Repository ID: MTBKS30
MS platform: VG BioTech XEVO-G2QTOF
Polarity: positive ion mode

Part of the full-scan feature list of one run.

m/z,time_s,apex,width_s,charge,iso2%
695.282,766,5.4e2,1,-,-
284.916,766,5.3e2,1,-,-
88.078,766,4.9e2,1,-,-
243.886,766,4.3e2,1,-,-
441.118,767,1.2e3,1,-,-
138.055,767,1.1e3,1,-,-
121.064,767,1.0e3,1,-,-
125.973,767,8.6e2,1,-,-
118.086,767,6.5e2,1,-,-
365.156,767,6.1e2,1,-,-
453.217,767,6.0e2,1,-,-
425.160,767,5.5e2,1,-,-
221.993,767,5.5e2,1,-,-
153.033,767,5.0e2,1,-,-
956.714,767,4.8e2,1,-,-
116.071,767,4.5e2,2,-,-
136.062,767,4.4e2,1,-,-
121.066,767,1.1e3,1,-,-
393.049,767,7.3e2,1,-,-
933.627,767,7.2e2,1,-,-
335.077,767,7.1e2,1,-,-
341.903,767,5.2e2,2,-,-
431.258,767,8.8e2,1,-,-
176.011,767,7.2e2,1,-,-
449.113,767,6.2e2,1,-,-
127.038,767,6.0e2,1,-,-
445.047,767,1.3e3,1,-,-
302.900,767,1.0e3,1,-,-
449.267,767,7.7e2,1,-,-
465.174,767,5.7e2,1,-,-
648.214,767,8.6e2,2,-,-
220.539,767,7.4e2,1,-,-
183.964,767,5.6e2,2,-,-
355.935,767,4.4e2,1,-,-
313.906,767,1.1e3,1,-,-
160.027,767,8.7e2,1,-,-
343.927,767,7.0e2,2,-,-
127.040,767,6.4e2,1,-,-
236.989,767,6.4e2,1,-,-
176.969,767,5.7e2,1,-,-
497.266,767,5.2e2,1,-,-
282.996,767,4.8e2,1,-,-
353.083,767,4.6e2,2,-,-
153.031,767,4.6e2,1,-,-
315.932,767,4.2e2,1,-,-
148.061,767,1.1e3,2,-,-
447.048,767,5.5e2,1,-,-
278.017,767,5.4e2,1,-,-
145.050,767,5.3e2,1,-,-
497.756,767,4.3e2,1,2,-
263.237,767,1.3e3,1,-,-
94.046,767,1.2e3,1,-,-
200.022,767,6.8e2,1,-,-
153.960,767,6.6e2,3,-,-
152.037,767,5.7e2,2,-,-
159.005,767,4.3e2,1,-,-
181.990,768,1.1e3,2,-,-
91.007,768,9.8e2,2,-,-
137.965,768,9.5e2,3,-,-
132.532,768,9.4e2,1,-,-
109.522,768,8.5e2,2,-,-
201.974,768,6.7e2,1,-,-
92.008,768,4.8e2,1,-,-
304.896,768,4.6e2,1,-,-
200.031,768,4.2e2,1,-,-
114.017,768,1.1e3,2,-,-
293.886,768,1.0e3,2,-,-
283.991,768,8.8e2,1,-,-
99.969,768,8.2e2,1,-,-
143.984,768,7.1e2,3,-,-
138.982,768,6.7e2,2,-,-
154.967,768,8.7e2,2,-,-
143.980,768,8.6e2,1,-,-
117.961,768,7.0e2,2,-,-
231.976,768,4.9e2,1,-,-
92.004,768,4.7e2,2,-,-
141.959,768,1.1e3,2,-,-
158.987,768,1.1e3,3,-,-
125.988,768,5.2e2,1,-,-
190.982,768,5.1e2,1,-,-
289.986,768,4.8e2,1,-,-
256.921,768,4.6e2,1,-,-
89.508,768,7.5e2,2,-,-
203.973,768,6.5e2,1,-,-
201.978,768,1.3e3,2,-,-
99.512,768,8.8e2,2,-,-
174.958,768,7.8e2,2,-,-
167.015,768,6.1e2,2,-,-
98.961,768,5.8e2,2,-,-
285.982,768,4.7e2,1,-,-
100.511,768,4.6e2,1,-,-
180.007,768,6.9e2,1,-,-
92.503,768,6.7e2,2,-,-
144.992,768,5.2e2,1,-,-
231.978,768,4.5e2,1,-,-
169.977,768,4.8e2,2,-,-
136.066,768,4.4e2,1,-,-
91.010,769,9.1e2,2,-,-
154.992,769,4.9e2,2,-,-
132.529,769,5.7e2,1,-,-
102.035,769,5.4e2,2,-,-
117.959,769,5.1e2,2,-,-
256.917,769,6.9e2,2,-,-
236.952,769,4.4e2,1,-,-
160.983,769,4.8e2,4,-,-
256.922,770,4.2e2,1,-,-
258.914,770,4.3e2,2,-,-
153.957,770,4.3e2,2,-,-
256.917,771,7.1e2,2,-,-
130.050,772,4.7e2,1,-,-
167.999,772,1.1e3,4,1,-
256.918,772,6.3e2,1,-,-
140.952,772,6.1e2,3,-,-
224.991,772,5.1e2,2,-,-
149.989,773,9.5e2,4,-,-
130.009,773,1.1e3,2,-,-
154.994,773,5.3e2,1,-,-
128.952,773,5.1e2,4,-,-
113.965,773,4.4e2,2,-,-
174.958,773,1.0e3,1,-,-
176.955,774,5.1e2,1,-,-
256.916,774,6.3e2,1,1,-
172.957,774,5.5e2,1,-,-
284.911,775,6.9e2,2,-,-
258.917,775,4.9e2,1,-,-
184.983,775,5.0e2,1,-,-
249.914,775,6.0e2,3,-,-
254.917,775,1.1e3,2,-,-
160.983,775,4.8e2,1,-,-
341.810,775,4.3e2,1,1,-
165.984,776,1.0e3,9,-,-
154.970,776,6.4e2,1,-,-
196.000,777,4.6e2,1,-,-
90.506,777,5.9e2,2,-,-
282.912,777,1.3e3,6,-,-
242.884,777,4.2e2,1,-,-
143.041,777,5.1e2,5,-,-
144.983,777,6.9e2,2,-,-
195.995,778,8.2e2,6,-,-
130.009,778,7.9e2,4,-,-
90.508,778,5.7e2,6,-,-
143.039,779,5.4e2,2,-,-
186.961,779,6.1e2,2,-,-
110.521,781,8.5e2,6,-,-
156.968,781,4.3e2,3,-,-
186.982,781,5.3e2,6,-,-
184.986,781,1.1e3,8,-,-
98.512,781,6.1e2,6,-,-
199.986,782,4.7e2,2,-,-
183.988,782,4.3e2,2,-,-
169.977,782,1.2e3,7,-,-
158.001,782,6.8e2,1,-,-
165.983,782,4.9e2,1,-,-
182.961,783,7.2e2,5,-,-
282.909,783,4.8e2,1,-,-
159.967,783,5.8e2,1,-,-
169.967,783,7.6e2,0,-,-
143.959,783,5.4e2,3,-,-
241.888,783,5.7e2,3,-,-
130.008,783,4.3e2,3,-,-
199.989,784,6.3e2,4,-,-
183.990,784,4.2e2,1,-,-
159.967,784,5.7e2,1,-,-
169.978,785,9.8e2,4,-,-
96.964,785,4.6e2,1,-,-
171.993,785,1.2e3,5,-,-
159.970,786,5.1e2,2,-,-
184.988,786,8.6e2,1,-,-
183.988,786,4.6e2,2,-,-
139.964,787,4.5e2,3,-,-
241.885,787,7.0e2,2,-,-
111.985,787,4.4e2,1,-,-
169.976,787,1.1e3,3,-,-
199.988,787,6.9e2,1,1,-
143.960,787,5.2e2,2,-,-
139.987,788,4.3e2,1,-,-
159.963,788,5.5e2,1,-,-
169.980,788,7.4e2,1,-,-
182.963,788,6.1e2,4,-,-
159.966,789,8.0e2,4,-,-
139.962,789,4.7e2,1,-,-
98.511,789,4.6e2,2,-,-
158.003,789,6.4e2,4,-,-
169.969,789,4.2e2,1,-,-
156.967,790,7.1e2,1,-,-
241.887,791,4.4e2,1,-,-
159.967,792,9.4e2,3,-,-
139.962,792,5.8e2,1,-,-
169.978,792,9.6e2,8,-,-
154.968,792,6.0e2,3,-,-
96.962,792,6.8e2,3,-,-
156.965,792,5.6e2,3,-,-
158.004,792,6.1e2,3,-,-
143.959,792,5.0e2,3,-,-
169.981,793,5.3e2,2,-,-
182.961,793,5.0e2,1,-,-
182.963,793,5.4e2,2,-,-
142.963,794,4.6e2,3,-,-
154.968,795,4.6e2,1,-,-
182.961,795,5.1e2,1,-,-
158.003,795,5.1e2,2,-,-
112.958,795,4.3e2,1,-,-
182.964,796,4.8e2,1,-,-
89.508,797,6.5e2,3,-,-
158.004,797,5.5e2,5,-,-
97.971,797,4.6e2,1,-,-
159.966,797,8.2e2,5,-,-
142.960,797,7.0e2,1,-,-
139.965,797,5.4e2,2,-,-
96.962,798,6.8e2,7,-,-
142.959,798,5.1e2,1,-,-
159.971,799,6.1e2,0,1,23
159.964,799,6.7e2,1,-,-
156.966,800,6.0e2,9,-,-
169.979,800,6.8e2,2,-,-
258.887,801,5.3e2,3,-,-
184.989,801,4.5e2,1,-,-
184.982,802,4.4e2,1,-,-
143.963,802,6.8e2,1,-,-
184.985,803,6.2e2,3,-,-
142.963,803,5.1e2,1,-,-
159.967,804,1.0e3,5,1,-
97.969,804,6.7e2,4,-,-
117.935,804,5.6e2,2,-,-
139.963,804,6.2e2,6,-,-
159.971,804,6.0e2,1,-,-
154.968,804,4.4e2,2,-,-
184.983,805,6.0e2,1,-,-
159.964,805,8.2e2,1,-,-
145.930,806,5.1e2,7,-,-
156.966,806,5.0e2,5,-,-
107.951,807,4.6e2,2,-,-
139.964,807,6.2e2,3,-,-
142.961,808,6.1e2,7,-,-
184.987,808,7.7e2,3,1,-
182.963,809,4.5e2,1,-,-
117.934,809,5.8e2,7,-,-
163.937,811,4.3e2,2,-,-
96.962,811,5.3e2,3,-,-
184.985,811,6.0e2,2,-,-
143.959,812,7.2e2,4,-,-
159.968,812,9.4e2,8,-,-
184.987,812,7.3e2,1,-,-
159.966,814,1.0e3,1,-,-
145.932,814,5.0e2,1,-,-
107.951,814,5.0e2,3,-,-
145.929,814,6.1e2,7,-,-
146.937,815,4.2e2,3,-,-
117.935,815,6.5e2,1,-,-
136.953,815,4.4e2,2,-,-
139.963,817,8.5e2,2,-,-
159.968,817,9.1e2,6,-,-
145.934,817,4.5e2,1,-,-
142.963,818,6.0e2,2,-,-
142.959,818,5.5e2,1,-,-
182.986,820,1.0e3,7,-,-
139.962,822,5.4e2,1,-,-
164.948,822,4.3e2,2,-,-
139.965,822,4.8e2,1,-,-
142.959,822,6.2e2,1,-,-
146.938,823,8.3e2,1,-,-
139.963,824,6.4e2,4,-,-
184.987,824,4.8e2,1,-,-
159.971,825,9.4e2,2,-,-
136.956,825,4.5e2,1,-,-
142.962,826,6.2e2,6,-,-
186.959,826,8.3e2,2,-,-
182.990,826,4.7e2,1,-,-
159.968,828,1.0e3,17,1,-
145.931,828,4.7e2,2,-,-
146.939,828,5.7e2,2,-,-
139.964,830,5.6e2,4,-,-
143.959,830,5.9e2,1,-,-
142.961,832,8.2e2,4,-,-
97.970,833,4.6e2,1,-,-
182.988,834,6.9e2,3,-,-
139.963,834,5.7e2,2,1,-
142.962,835,6.4e2,3,-,-
136.953,835,6.5e2,3,-,-
146.937,836,7.6e2,14,-,-
182.985,837,6.8e2,3,-,-
164.946,837,5.0e2,1,-,-
143.960,838,6.8e2,1,-,-
182.987,839,6.5e2,3,-,-
182.982,839,4.8e2,1,-,-
139.964,840,6.4e2,2,-,-
136.953,841,5.5e2,8,-,-
142.961,842,5.3e2,4,-,-
182.985,844,6.3e2,6,-,-
145.930,844,7.2e2,3,-,-
186.961,844,8.4e2,2,-,-
186.953,845,4.4e2,1,-,-
145.932,845,7.6e2,1,-,-
107.952,846,4.6e2,1,-,-
117.932,846,4.4e2,1,-,-
182.983,847,4.8e2,2,-,-
146.937,848,5.7e2,1,-,-
182.986,848,6.4e2,7,-,-
117.933,849,5.4e2,1,-,-
142.963,850,4.3e2,1,-,-
142.960,850,5.3e2,1,-,-
136.953,850,4.6e2,4,-,-
145.934,851,4.5e2,1,-,-
159.969,851,8.3e2,2,-,-
146.935,851,4.4e2,1,-,-
143.964,852,4.3e2,1,-,-
182.985,854,6.6e2,2,-,-
182.985,855,7.2e2,2,-,-
107.951,856,5.3e2,5,-,-
184.986,859,4.4e2,1,-,-
159.968,860,9.3e2,4,-,-
143.960,860,5.7e2,5,-,-
159.971,860,5.6e2,1,-,-
146.938,861,4.5e2,7,-,-
145.930,862,7.4e2,4,-,-
107.951,863,6.2e2,10,-,-
159.969,865,6.9e2,1,-,-
117.939,867,5.7e2,1,-,-
117.936,869,8.0e2,2,-,-
182.987,870,4.7e2,2,-,-
145.931,872,4.9e2,3,-,-
97.969,872,4.2e2,4,-,-
143.962,872,5.0e2,2,-,-
139.964,872,4.3e2,4,-,-
186.961,872,6.4e2,2,-,-
142.962,874,4.2e2,2,-,-
182.987,875,4.6e2,5,-,-
97.972,877,5.1e2,0,-,-
182.984,877,4.9e2,3,-,-
145.931,877,6.0e2,2,-,-
143.960,877,5.9e2,11,-,-
159.968,877,7.0e2,3,1,26
118.943,878,1.2e3,4,-,-
145.929,878,4.8e2,2,-,-
159.968,880,4.9e2,1,-,-
182.989,881,4.8e2,1,-,-
139.965,881,4.5e2,4,-,-
118.945,882,6.8e2,1,-,-
145.931,882,6.2e2,2,-,-
159.968,882,6.7e2,3,-,-
117.934,883,5.6e2,1,-,-
182.986,883,5.1e2,3,-,-
143.960,883,5.3e2,4,-,-
142.961,885,4.4e2,4,-,-
117.935,885,7.4e2,4,-,-
146.938,886,4.3e2,1,-,-
143.960,887,6.1e2,6,-,-
186.955,887,1.1e3,1,-,-
142.960,887,4.6e2,2,-,-
145.930,888,5.8e2,4,-,-
97.969,888,5.0e2,4,-,-
107.951,889,4.5e2,3,-,-
182.986,889,4.9e2,4,1,78
145.932,891,6.9e2,1,-,-
139.963,891,4.4e2,2,-,-
113.965,892,7.2e2,1,-,-
182.985,893,4.9e2,3,-,-
143.958,893,5.0e2,5,-,-
145.934,895,4.9e2,1,-,-
145.930,896,6.2e2,3,-,-
182.986,896,4.7e2,1,-,-
159.965,896,4.4e2,1,-,-
117.937,897,4.7e2,2,-,-
182.983,897,5.0e2,1,-,-
97.971,897,4.6e2,0,-,-
107.951,897,5.6e2,3,-,-
143.961,898,5.1e2,1,-,-
118.945,899,8.3e2,1,-,-
